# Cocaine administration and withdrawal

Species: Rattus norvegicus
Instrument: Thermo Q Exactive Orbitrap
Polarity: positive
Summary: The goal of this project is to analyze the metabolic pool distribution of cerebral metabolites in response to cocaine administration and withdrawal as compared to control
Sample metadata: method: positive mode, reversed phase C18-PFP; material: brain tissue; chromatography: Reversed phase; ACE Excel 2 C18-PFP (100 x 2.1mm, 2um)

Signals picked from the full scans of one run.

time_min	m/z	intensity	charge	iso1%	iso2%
2.69	386.3	2.9e4	-	-	-
2.69	258.9	2.9e4	-	-	-
2.69	257.5	1.2e5	1	21	-
2.69	154.2	1.1e5	-	-	-
2.69	259.8	1.0e5	-	-	-
2.69	367.9	8.8e4	1	39	-
2.69	230.4	6.7e4	-	-	-
2.69	350.0	5.4e4	-	-	-
2.69	351.9	4.5e4	-	-	-
2.69	349.2	4.1e4	-	-	-
2.69	867.7	3.0e4	-	-	-
2.69	369.9	2.9e4	-	-	-
2.69	240.4	2.8e4	-	-	-
2.70	350.9	1.1e5	-	-	-
2.70	898.5	6.8e4	1	32	-
2.70	352.9	4.1e4	-	-	-
2.70	818.2	3.3e4	-	-	-
2.71	592.2	5.7e4	-	-	-
2.71	331.0	3.6e4	-	-	-
2.72	704.9	9.9e4	1	21	-
2.72	466.6	5.9e4	-	-	-
2.72	747.6	5.5e4	-	-	-
2.72	529.0	5.4e4	-	-	-
2.72	995.3	3.4e4	-	-	-
2.72	702.8	3.2e4	-	-	-
2.72	576.6	3.1e4	-	-	-
2.72	887.5	3.0e4	-	-	-
2.72	901.7	2.9e4	-	-	-
2.72	940.3	2.8e4	-	-	-
2.72	670.8	8.7e4	-	-	-
2.72	561.1	4.9e4	-	-	-
2.72	763.4	4.3e4	-	-	-
2.72	530.1	3.5e4	-	-	-
2.72	894.2	3.4e4	-	-	-
2.72	738.6	2.8e4	-	-	-
2.73	438.0	1.1e5	-	-	-
2.73	195.1	6.3e4	-	-	-
2.73	697.1	5.4e4	-	-	-
2.73	658.7	5.1e4	-	-	-
2.73	954.6	5.1e4	-	-	-
